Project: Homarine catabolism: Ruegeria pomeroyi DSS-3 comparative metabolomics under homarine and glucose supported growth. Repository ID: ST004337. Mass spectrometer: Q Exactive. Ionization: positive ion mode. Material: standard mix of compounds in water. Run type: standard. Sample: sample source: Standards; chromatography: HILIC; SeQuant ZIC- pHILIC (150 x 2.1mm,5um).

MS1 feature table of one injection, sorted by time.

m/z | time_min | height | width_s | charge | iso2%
98.9846 | 5.22 | 3.0e4 | 15 | - | -
96.0812 | 5.22 | 2.6e4 | 4 | - | -
146.0812 | 5.24 | 3.6e4 | 11 | - | -
114.0915 | 5.25 | 1.8e5 | 5 | - | -
105.0451 | 5.25 | 6.7e4 | 14 | - | -
133.0636 | 5.25 | 4.0e4 | 18 | - | -
66.0346 | 5.25 | 3.9e4 | 7 | - | -
244.2636 | 5.25 | 3.9e4 | 16 | - | -
315.3005 | 5.25 | 3.5e4 | 8 | - | -
161.0961 | 5.27 | 5.2e4 | 20 | - | -
474.8936 | 5.29 | 3.4e4 | 8 | - | -
400.8873 | 5.30 | 3.7e4 | 30 | - | -
400.2439 | 5.32 | 3.3e4 | 5 | - | -
193.1336 | 5.32 | 3.0e4 | 6 | - | -
103.0871 | 5.33 | 2.9e4 | 11 | - | -
142.1225 | 5.33 | 2.8e4 | 9 | - | -
136.0217 | 5.35 | 2.9e4 | 6 | - | -
114.0914 | 5.38 | 2.1e5 | 10 | - | -
120.0656 | 5.38 | 3.3e4 | 8 | - | -
311.2327 | 5.38 | 2.5e4 | 8 | - | -
130.0864 | 5.39 | 6.1e4 | 99 | - | -
198.1853 | 5.39 | 4.3e4 | 52 | - | -
109.0765 | 5.39 | 3.8e4 | 16 | - | -
396.3947 | 5.39 | 3.5e4 | 7 | - | -
217.0146 | 5.41 | 4.9e4 | 20 | - | -
173.0113 | 5.42 | 7.3e4 | 34 | - | -
114.0020 | 5.42 | 5.9e4 | 16 | - | -
89.0715 | 5.42 | 2.7e4 | 6 | - | -
114.0438 | 5.44 | 1.0e5 | 20 | - | -
352.1979 | 5.44 | 9.4e4 | 26 | - | -
113.7503 | 5.44 | 5.9e4 | 23 | - | -
680.4802 | 5.44 | 2.9e4 | 7 | - | -
172.1195 | 5.46 | 2.4e5 | 27 | - | -
228.1222 | 5.46 | 1.2e5 | 18 | - | -
451.4005 | 5.46 | 1.0e5 | 28 | - | -
106.0529 | 5.46 | 4.8e4 | 75 | - | -
96.0812 | 5.46 | 3.1e4 | 11 | - | -
126.0664 | 5.46 | 3.0e4 | 9 | - | -
155.0928 | 5.47 | 1.4e5 | 21 | - | -
161.0922 | 5.47 | 3.8e4 | 21 | - | -
136.0484 | 5.49 | 2.2e5 | 17 | - | -
407.2651 | 5.49 | 7.2e4 | 22 | - | -
176.1392 | 5.49 | 1.9e4 | 11 | - | -
67.0298 | 5.49 | 1.9e4 | 17 | - | -
114.1307 | 5.50 | 7.9e4 | 11 | - | -
327.1487 | 5.50 | 3.7e4 | 21 | - | -
166.0863 | 5.50 | 2.8e4 | 11 | - | -
102.0918 | 5.52 | 7.5e4 | 49 | - | -
152.0221 | 5.52 | 4.6e4 | 11 | - | -
148.1121 | 5.52 | 3.4e4 | 43 | - | -
325.1540 | 5.53 | 9.0e4 | 19 | - | -
329.2799 | 5.53 | 3.0e4 | 5 | - | -
130.0501 | 5.55 | 9.0e4 | 23 | - | -
114.3837 | 5.55 | 4.7e4 | 20 | - | -
101.0602 | 5.55 | 2.7e4 | 17 | - | -
116.0707 | 5.56 | 2.1e5 | 25 | - | -
86.0718 | 5.56 | 3.4e4 | 22 | - | -
95.0191 | 5.56 | 3.2e4 | 14 | - | -
226.8213 | 5.56 | 2.8e4 | 18 | - | -
434.1768 | 5.59 | 2.9e4 | 19 | - | -
133.0636 | 5.59 | 2.9e4 | 19 | - | -
88.0399 | 5.61 | 1.3e5 | 20 | - | -
114.0033 | 5.61 | 4.8e4 | 5 | - | -
114.3839 | 5.61 | 4.3e4 | 7 | - | -
226.0378 | 5.61 | 4.2e4 | 5 | - | -
392.2874 | 5.61 | 2.9e4 | 11 | - | -
142.1227 | 5.61 | 2.7e4 | 19 | - | -
72.0451 | 5.61 | 1.9e4 | 19 | - | -
131.0340 | 5.62 | 5.4e4 | 21 | - | -
192.0244 | 5.62 | 4.2e4 | 21 | - | -
171.1380 | 5.62 | 3.0e4 | 18 | - | -
396.3946 | 5.62 | 2.9e4 | 6 | - | -
394.3528 | 5.62 | 2.6e4 | 8 | - | -
106.0503 | 5.64 | 1.2e5 | 20 | - | -
198.1278 | 5.64 | 3.3e4 | 13 | - | -
69.0454 | 5.64 | 3.1e4 | 8 | - | -
86.0970 | 5.64 | 1.9e4 | 38 | - | -
324.1653 | 5.65 | 4.6e4 | 42 | - | -
219.1361 | 5.65 | 4.0e4 | 19 | - | -
236.0728 | 5.65 | 3.0e4 | 41 | - | -
84.0580 | 5.65 | 2.7e4 | 10 | - | -
295.2098 | 5.65 | 2.2e4 | 9 | - | -
338.1445 | 5.67 | 5.4e4 | 20 | - | -
137.1155 | 5.67 | 5.2e4 | 123 | - | -
420.3317 | 5.67 | 2.5e4 | 14 | - | -
396.9159 | 5.67 | 2.3e4 | 30 | - | -
211.1076 | 5.67 | 1.9e4 | 9 | - | -
312.1125 | 5.68 | 4.7e4 | 34 | - | -
343.1000 | 5.70 | 7.4e4 | 18 | - | -
105.0451 | 5.70 | 6.3e4 | 92 | - | -
158.0812 | 5.70 | 3.0e4 | 76 | - | -
80.9485 | 5.70 | 1.8e4 | 16 | - | -
388.2078 | 5.72 | 7.4e4 | 17 | - | -
167.0374 | 5.72 | 4.8e4 | 19 | - | -
318.1548 | 5.72 | 3.4e4 | 25 | - | -
366.1759 | 5.72 | 2.6e4 | 11 | - | -
174.1125 | 5.72 | 1.9e4 | 17 | - | -
117.0548 | 5.73 | 3.3e4 | 22 | - | -
474.8935 | 5.73 | 3.0e4 | 13 | - | -
314.0916 | 5.75 | 4.6e4 | 26 | - | -
189.0194 | 5.75 | 2.1e4 | 12 | - | -
100.1125 | 5.78 | 8.9e4 | 59 | - | -
120.0657 | 5.78 | 2.9e4 | 33 | - | -
380.3368 | 5.78 | 2.0e4 | 23 | - | -
107.0859 | 5.78 | 1.8e4 | 5 | - | -
136.0757 | 5.79 | 2.3e4 | 39 | - | -
332.1623 | 5.81 | 1.8e4 | 26 | - | -
207.0175 | 5.81 | 1.6e4 | 31 | - | -
211.0575 | 5.82 | 2.4e4 | 21 | - | -
182.0481 | 5.82 | 2.0e4 | 26 | - | -
245.0952 | 5.82 | 1.7e4 | 24 | - | -
114.0915 | 5.84 | 2.4e5 | 21 | - | -
302.1472 | 5.84 | 2.1e4 | 26 | - | -
120.0810 | 5.84 | 2.1e4 | 35 | - | -
172.1331 | 5.84 | 1.8e4 | 8 | - | -
126.0551 | 5.86 | 1.7e4 | 13 | - | -
316.1882 | 5.89 | 6.2e4 | 26 | - | -
204.1233 | 5.89 | 2.0e4 | 26 | - | -
207.0875 | 5.89 | 1.9e4 | 22 | - | -
262.1243 | 5.92 | 3.2e4 | 16 | - | -
145.0972 | 5.92 | 2.6e4 | 42 | - | -
234.0973 | 5.92 | 2.5e4 | 28 | - | -
224.1642 | 5.92 | 2.0e4 | 22 | - | -
188.0320 | 5.92 | 1.9e4 | 28 | - | -
278.2025 | 5.92 | 1.8e4 | 19 | - | -
97.0844 | 5.92 | 1.8e4 | 20 | - | -
329.1207 | 5.93 | 1.5e5 | 29 | 1 | -
175.1481 | 5.93 | 1.7e4 | 23 | - | -
335.1575 | 5.95 | 1.7e4 | 22 | - | -
261.1209 | 5.96 | 1.8e5 | 34 | - | -
142.0863 | 5.96 | 2.1e4 | 23 | - | -
106.0753 | 5.96 | 1.8e4 | 27 | - | -
250.1783 | 5.96 | 1.8e4 | 23 | - | -
133.0633 | 5.96 | 1.7e4 | 9 | - | -
62.9825 | 5.96 | 1.7e4 | 22 | - | -
192.1749 | 5.98 | 2.7e4 | 83 | - | -
176.0919 | 5.98 | 1.7e4 | 29 | - | -
383.3997 | 6.00 | 1.6e4 | 22 | - | -
217.1074 | 6.01 | 1.6e4 | 22 | - | -
423.1828 | 6.03 | 2.1e4 | 24 | - | -
189.0732 | 6.03 | 2.0e4 | 21 | - | -
227.1631 | 6.03 | 1.7e4 | 15 | - | -
277.0950 | 6.04 | 3.7e4 | 32 | - | -
222.1124 | 6.04 | 1.8e4 | 36 | - | -
148.0957 | 6.04 | 1.8e4 | 16 | - | -
110.0604 | 6.04 | 1.7e4 | 41 | - | -
170.0784 | 6.08 | 4.2e4 | 19 | - | -
133.0635 | 6.08 | 2.8e4 | 10 | - | -
185.1285 | 6.09 | 2.1e4 | 33 | - | -
198.1123 | 6.09 | 1.7e4 | 25 | - | -
258.2791 | 6.11 | 2.3e4 | 30 | - | -
126.0915 | 6.11 | 2.0e4 | 39 | - | -
323.2160 | 6.11 | 1.7e4 | 7 | - | -
127.0738 | 6.12 | 3.9e4 | 5 | - | -
275.1752 | 6.12 | 2.2e4 | 20 | - | -
222.1485 | 6.12 | 2.2e4 | 33 | - | -
149.0598 | 6.12 | 1.9e4 | 15 | - | -
149.0822 | 6.12 | 1.9e4 | 14 | - | -
256.1656 | 6.14 | 4.3e4 | 78 | - | -
234.1854 | 6.14 | 3.8e4 | 85 | - | -
400.2441 | 6.14 | 3.2e4 | 64 | - | -
195.1128 | 6.14 | 1.9e4 | 20 | - | -
194.1538 | 6.14 | 1.6e4 | 15 | - | -
161.0961 | 6.15 | 5.7e4 | 94 | - | -
250.9879 | 6.15 | 4.6e4 | 82 | - | -
126.1028 | 6.15 | 1.9e4 | 33 | - | -
240.1425 | 6.17 | 7.8e4 | 92 | - | -
244.2636 | 6.17 | 3.7e4 | 84 | - | -
355.3682 | 6.17 | 2.0e4 | 28 | - | -
336.3258 | 6.19 | 5.2e4 | 45 | - | -
98.9846 | 6.19 | 3.9e4 | 75 | - | -
123.0806 | 6.19 | 3.6e4 | 31 | - | -
240.1708 | 6.19 | 1.8e4 | 31 | - | -
184.1332 | 6.19 | 1.6e4 | 10 | - | -
229.1991 | 6.20 | 3.7e4 | 71 | - | -
136.0216 | 6.20 | 3.0e4 | 71 | - | -
199.1695 | 6.20 | 2.7e4 | 23 | - | -
152.1070 | 6.20 | 2.4e4 | 26 | - | -
218.2112 | 6.20 | 2.1e4 | 18 | - | -
235.9127 | 6.20 | 1.8e4 | 12 | - | -
247.1649 | 6.20 | 1.7e4 | 32 | - | -
226.1802 | 6.22 | 4.3e4 | 108 | - | -
228.2324 | 6.22 | 2.9e4 | 63 | - | -
334.3105 | 6.22 | 2.4e4 | 14 | - | -
133.0634 | 6.22 | 2.3e4 | 7 | - | -
117.1025 | 6.22 | 2.3e4 | 7 | - | -
311.2328 | 6.22 | 2.2e4 | 46 | - | -
188.1283 | 6.22 | 2.2e4 | 24 | - | -
153.0910 | 6.22 | 1.8e4 | 26 | - | -
189.1388 | 6.22 | 1.7e4 | 8 | - | -
154.1226 | 6.23 | 2.6e4 | 23 | - | -
290.0722 | 6.23 | 2.2e4 | 11 | - | -
304.2843 | 6.23 | 2.2e4 | 7 | - | -
166.0499 | 6.23 | 2.0e4 | 25 | - | -
330.2637 | 6.23 | 1.9e4 | 14 | - | -
226.8163 | 6.23 | 1.8e4 | 22 | - | -
113.1077 | 6.23 | 1.8e4 | 32 | - | -
131.1180 | 6.23 | 1.7e4 | 13 | - | -
155.1067 | 6.23 | 1.7e4 | 31 | - | -
155.1178 | 6.25 | 3.0e4 | 48 | - | -
